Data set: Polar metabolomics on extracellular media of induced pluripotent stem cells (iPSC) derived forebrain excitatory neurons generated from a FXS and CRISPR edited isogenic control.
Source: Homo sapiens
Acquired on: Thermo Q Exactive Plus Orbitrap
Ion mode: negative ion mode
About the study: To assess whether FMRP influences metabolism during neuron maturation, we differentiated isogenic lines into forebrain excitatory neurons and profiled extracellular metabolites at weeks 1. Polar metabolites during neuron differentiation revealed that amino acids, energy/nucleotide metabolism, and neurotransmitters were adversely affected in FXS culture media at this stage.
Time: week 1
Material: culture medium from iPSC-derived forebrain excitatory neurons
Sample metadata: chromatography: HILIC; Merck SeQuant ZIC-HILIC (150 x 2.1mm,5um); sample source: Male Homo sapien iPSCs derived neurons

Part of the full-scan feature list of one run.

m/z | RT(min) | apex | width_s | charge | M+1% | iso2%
245.104 | 6.91 | 3.3e4 | 4 | - | - | -
269.079 | 6.91 | 3.3e4 | 4 | - | - | -
254.116 | 6.91 | 3.2e4 | 6 | - | - | -
236.078 | 6.91 | 3.1e4 | 4 | - | - | -
265.050 | 6.91 | 3.1e4 | 7 | - | - | -
114.061 | 6.93 | 2.0e5 | 13 | - | - | -
117.019 | 6.93 | 1.4e5 | 6 | - | - | -
163.039 | 6.93 | 1.1e5 | 21 | - | - | -
354.032 | 6.93 | 1.1e5 | 14 | - | - | -
187.073 | 6.93 | 7.5e4 | 10 | - | - | -
115.061 | 6.93 | 7.1e4 | 7 | - | - | -
279.095 | 6.93 | 6.3e4 | 7 | - | - | -
79.029 | 6.93 | 5.8e4 | 9 | - | - | -
150.055 | 6.93 | 5.6e4 | 19 | - | - | -
121.059 | 6.93 | 5.3e4 | 6 | - | - | -
123.030 | 6.93 | 4.8e4 | 11 | - | - | -
224.057 | 6.93 | 4.2e4 | 7 | - | - | -
454.198 | 6.93 | 4.1e4 | 16 | - | - | -
129.045 | 6.93 | 3.7e4 | 6 | - | - | -
217.096 | 6.95 | 2.9e5 | 16 | - | - | -
172.108 | 6.95 | 1.8e5 | 17 | - | - | -
114.063 | 6.95 | 7.9e4 | 9 | - | - | -
172.051 | 6.95 | 7.7e4 | 10 | - | - | -
264.101 | 6.95 | 7.6e4 | 7 | - | - | -
108.044 | 6.95 | 7.2e4 | 18 | - | - | -
137.046 | 6.95 | 5.8e4 | 7 | - | - | -
115.029 | 6.95 | 5.7e4 | 33 | - | - | -
441.137 | 6.95 | 5.7e4 | 17 | - | - | -
119.043 | 6.95 | 5.4e4 | 9 | - | - | -
147.055 | 6.95 | 5.3e4 | 35 | - | - | -
181.051 | 6.95 | 5.1e4 | 6 | - | - | -
119.035 | 6.95 | 4.8e4 | 10 | - | - | -
253.121 | 6.95 | 4.7e4 | 7 | - | - | -
96.044 | 6.95 | 4.4e4 | 17 | - | - | -
257.079 | 6.95 | 4.2e4 | 4 | - | - | -
99.008 | 6.95 | 4.0e4 | 10 | - | - | -
256.084 | 6.95 | 3.9e4 | 7 | - | - | -
297.244 | 6.95 | 3.7e4 | 26 | - | - | -
226.092 | 6.95 | 3.1e4 | 6 | - | - | -
658.245 | 6.96 | 4.3e4 | 13 | - | - | -
476.180 | 6.96 | 3.8e4 | 16 | 1 | 13 | -
456.192 | 6.98 | 1.4e5 | 11 | 1 | 20 | -
165.018 | 6.98 | 1.1e5 | 63 | - | - | -
302.080 | 6.98 | 8.4e4 | 15 | - | - | -
622.212 | 6.98 | 6.8e4 | 12 | - | - | -
134.060 | 6.98 | 5.4e4 | 20 | - | - | -
390.065 | 6.98 | 4.4e4 | 16 | - | - | -
559.219 | 6.98 | 3.5e4 | 11 | - | - | -
97.162 | 6.98 | 3.3e4 | 10 | - | - | -
276.055 | 6.98 | 3.2e4 | 3 | - | - | -
427.187 | 7.00 | 7.1e4 | 16 | 1 | 15 | -
154.086 | 7.00 | 5.9e4 | 62 | - | - | -
167.107 | 7.00 | 4.9e4 | 23 | - | - | -
274.058 | 7.00 | 3.4e4 | 13 | - | - | -
558.216 | 7.01 | 8.9e4 | 17 | - | - | -
433.206 | 7.03 | 1.3e5 | 11 | - | - | -
316.024 | 7.03 | 6.1e4 | 13 | 1 | 9 | -
130.081 | 7.03 | 4.7e4 | 14 | - | - | -
203.052 | 7.03 | 4.1e4 | 7 | - | - | -
127.075 | 7.03 | 3.0e4 | 9 | - | - | -
135.044 | 7.05 | 1.6e5 | 42 | - | - | -
116.067 | 7.05 | 5.7e4 | 6 | - | - | -
124.039 | 7.05 | 5.6e4 | 36 | - | - | -
489.126 | 7.05 | 5.0e4 | 13 | 1 | 21 | -
135.970 | 7.07 | 9.1e4 | 90 | - | - | -
137.046 | 7.07 | 5.2e4 | 10 | - | - | -
157.086 | 7.07 | 4.4e4 | 36 | - | - | -
272.057 | 7.07 | 4.4e4 | 11 | - | - | -
151.076 | 7.07 | 3.4e4 | 11 | - | - | -
72.008 | 7.07 | 3.1e4 | 25 | - | - | -
260.063 | 7.08 | 6.6e4 | 13 | - | - | -
92.032 | 7.10 | 4.4e4 | 17 | - | - | -
115.003 | 7.10 | 4.2e4 | 22 | - | - | -
140.985 | 7.10 | 3.7e4 | 7 | - | - | -
477.170 | 7.10 | 3.1e4 | 11 | 1 | 23 | -
116.075 | 7.12 | 5.1e4 | 16 | - | - | -
278.074 | 7.12 | 3.8e4 | 13 | 1 | 11 | -
133.991 | 7.12 | 3.5e4 | 9 | - | - | -
164.065 | 7.15 | 3.9e4 | 23 | - | - | -
215.067 | 7.17 | 9.0e4 | 24 | - | - | -
218.068 | 7.17 | 5.0e4 | 19 | - | - | -
189.041 | 7.17 | 4.7e4 | 17 | - | - | -
121.059 | 7.17 | 4.5e4 | 19 | - | - | -
181.051 | 7.17 | 4.5e4 | 22 | - | - | -
153.030 | 7.17 | 4.2e4 | 22 | - | - | -
131.043 | 7.17 | 4.1e4 | 13 | - | - | -
160.070 | 7.17 | 3.9e4 | 13 | - | - | -
192.077 | 7.17 | 3.9e4 | 10 | - | - | -
187.081 | 7.17 | 3.7e4 | 6 | - | - | -
119.043 | 7.17 | 3.7e4 | 7 | - | - | -
155.045 | 7.17 | 3.5e4 | 9 | - | - | -
278.061 | 7.17 | 3.2e4 | 9 | - | - | -
185.154 | 7.17 | 3.0e4 | 17 | - | - | -
342.120 | 7.19 | 1.4e5 | 12 | - | - | -
117.020 | 7.19 | 1.2e5 | 12 | - | - | -
96.055 | 7.19 | 1.2e5 | 25 | - | - | -
76.003 | 7.19 | 1.1e5 | 13 | - | - | -
100.984 | 7.19 | 7.5e4 | 85 | - | - | -
94.040 | 7.19 | 6.6e4 | 23 | - | - | -
104.024 | 7.19 | 6.6e4 | 10 | - | - | -
84.019 | 7.19 | 5.9e4 | 6 | - | - | -
163.112 | 7.19 | 5.8e4 | 36 | - | - | -
206.046 | 7.19 | 5.5e4 | 17 | - | - | -
194.905 | 7.19 | 5.4e4 | 25 | - | - | -
149.054 | 7.19 | 5.3e4 | 19 | - | - | -
190.062 | 7.19 | 5.2e4 | 19 | - | - | -
207.088 | 7.19 | 4.6e4 | 22 | - | - | -
108.032 | 7.19 | 4.3e4 | 20 | - | - | -
97.003 | 7.19 | 4.3e4 | 10 | - | - | -
199.098 | 7.19 | 3.2e4 | 9 | - | - | -
154.946 | 7.22 | 1.4e5 | 16 | - | - | -
172.097 | 7.22 | 1.3e5 | 26 | - | - | -
220.007 | 7.22 | 6.8e4 | 9 | - | - | -
173.957 | 7.22 | 4.6e4 | 12 | - | - | -
115.052 | 7.22 | 3.3e4 | 9 | - | - | -
291.016 | 7.22 | 3.2e4 | 19 | - | - | -
156.942 | 7.24 | 7.5e4 | 17 | - | - | -
118.050 | 7.24 | 7.1e4 | 46 | - | - | -
180.957 | 7.24 | 5.7e4 | 13 | - | - | -
222.098 | 7.24 | 4.5e4 | 14 | - | - | -
122.966 | 7.24 | 4.3e4 | 16 | - | - | -
240.871 | 7.24 | 3.8e4 | 27 | - | - | -
171.077 | 7.24 | 3.8e4 | 16 | - | - | -
120.995 | 7.24 | 3.7e4 | 13 | - | - | -
77.968 | 7.24 | 3.2e4 | 9 | - | - | -
90.970 | 7.27 | 2.5e5 | 39 | - | - | -
162.959 | 7.27 | 1.0e5 | 16 | - | - | -
177.041 | 7.27 | 8.4e4 | 30 | - | - | -
158.054 | 7.27 | 6.6e4 | 32 | - | - | -
139.014 | 7.27 | 5.2e4 | 17 | - | - | -
140.965 | 7.27 | 5.0e4 | 13 | - | - | -
112.050 | 7.27 | 4.7e4 | 29 | - | - | -
168.049 | 7.27 | 4.3e4 | 26 | - | - | -
94.037 | 7.27 | 4.1e4 | 32 | - | - | -
94.003 | 7.29 | 1.2e5 | 25 | - | - | -
176.046 | 7.29 | 7.8e4 | 25 | - | - | -
135.019 | 7.29 | 7.6e4 | 22 | - | - | -
137.046 | 7.29 | 6.2e4 | 9 | - | - | -
228.932 | 7.29 | 6.1e4 | 16 | - | - | -
115.014 | 7.29 | 6.1e4 | 16 | - | - | -
118.003 | 7.29 | 5.6e4 | 32 | - | - | -
79.029 | 7.29 | 5.3e4 | 26 | - | - | -
95.060 | 7.29 | 4.7e4 | 24 | - | - | -
141.066 | 7.29 | 4.6e4 | 20 | - | - | -
144.019 | 7.29 | 4.1e4 | 23 | - | - | -
197.057 | 7.29 | 4.1e4 | 9 | - | - | -
122.054 | 7.29 | 3.9e4 | 22 | - | - | -
106.044 | 7.29 | 3.6e4 | 17 | - | - | -
126.019 | 7.29 | 3.6e4 | 16 | - | - | -
114.052 | 7.29 | 3.4e4 | 6 | - | - | -
96.044 | 7.29 | 3.2e4 | 7 | - | - | -
195.067 | 7.29 | 3.1e4 | 9 | - | - | -
148.961 | 7.29 | 3.1e4 | 13 | - | - | -
174.030 | 7.29 | 3.1e4 | 9 | - | - | -
74.992 | 7.31 | 1.2e5 | 33 | - | - | -
164.038 | 7.31 | 1.1e5 | 12 | - | - | -
151.039 | 7.31 | 4.3e4 | 30 | - | - | -
123.901 | 7.31 | 4.3e4 | 10 | - | - | -
71.012 | 7.34 | 4.4e4 | 26 | - | - | -
222.915 | 7.34 | 4.0e4 | 10 | - | - | -
227.105 | 7.36 | 7.8e4 | 3 | - | - | -
219.088 | 7.36 | 5.5e4 | 23 | - | - | -
136.014 | 7.36 | 5.3e4 | 9 | - | - | -
119.043 | 7.36 | 5.3e4 | 9 | - | - | -
220.084 | 7.36 | 5.0e4 | 3 | - | - | -
255.822 | 7.36 | 4.6e4 | 6 | - | - | -
217.084 | 7.36 | 4.2e4 | 14 | - | - | -
149.071 | 7.36 | 3.8e4 | 9 | - | - | -
106.048 | 7.36 | 3.6e4 | 14 | - | - | -
131.060 | 7.36 | 3.5e4 | 14 | - | - | -
188.082 | 7.36 | 3.4e4 | 10 | - | - | -
176.065 | 7.36 | 3.1e4 | 6 | - | - | -
186.067 | 7.36 | 3.0e4 | 7 | - | - | -
257.819 | 7.37 | 3.4e4 | 6 | - | - | -
167.020 | 7.39 | 7.1e4 | 17 | - | - | -
180.925 | 7.39 | 4.7e4 | 6 | - | - | -
140.918 | 7.39 | 3.3e4 | 7 | - | - | -
165.074 | 7.39 | 3.1e4 | 10 | - | - | -
163.039 | 7.39 | 3.0e4 | 10 | - | - | -
119.946 | 7.41 | 7.7e4 | 13 | - | - | -
90.026 | 7.41 | 3.5e4 | 10 | - | - | -
258.982 | 7.41 | 3.2e4 | 12 | - | - | -
260.980 | 7.43 | 3.9e4 | 10 | - | - | -
142.916 | 7.43 | 3.8e4 | 6 | - | - | -
256.836 | 7.44 | 4.1e4 | 6 | 1 | 20 | 100
199.804 | 7.46 | 2.2e5 | 27 | - | - | -
209.787 | 7.46 | 1.2e5 | 10 | - | - | -
207.789 | 7.46 | 7.9e4 | 9 | - | - | -
255.837 | 7.46 | 3.6e4 | 6 | - | - | -
254.836 | 7.46 | 3.4e4 | 6 | - | - | -
153.868 | 7.46 | 3.3e4 | 7 | - | - | -
254.882 | 7.46 | 5.5e4 | 10 | - | - | -
136.891 | 7.48 | 1.6e5 | 29 | - | - | -
212.883 | 7.48 | 1.3e5 | 20 | - | - | -
417.180 | 7.48 | 8.2e4 | 13 | - | - | -
171.831 | 7.48 | 6.4e4 | 25 | - | - | -
208.789 | 7.48 | 6.3e4 | 10 | - | - | -
211.784 | 7.48 | 6.0e4 | 10 | - | - | -
252.884 | 7.48 | 5.5e4 | 8 | - | - | -
214.880 | 7.48 | 4.5e4 | 10 | - | - | -
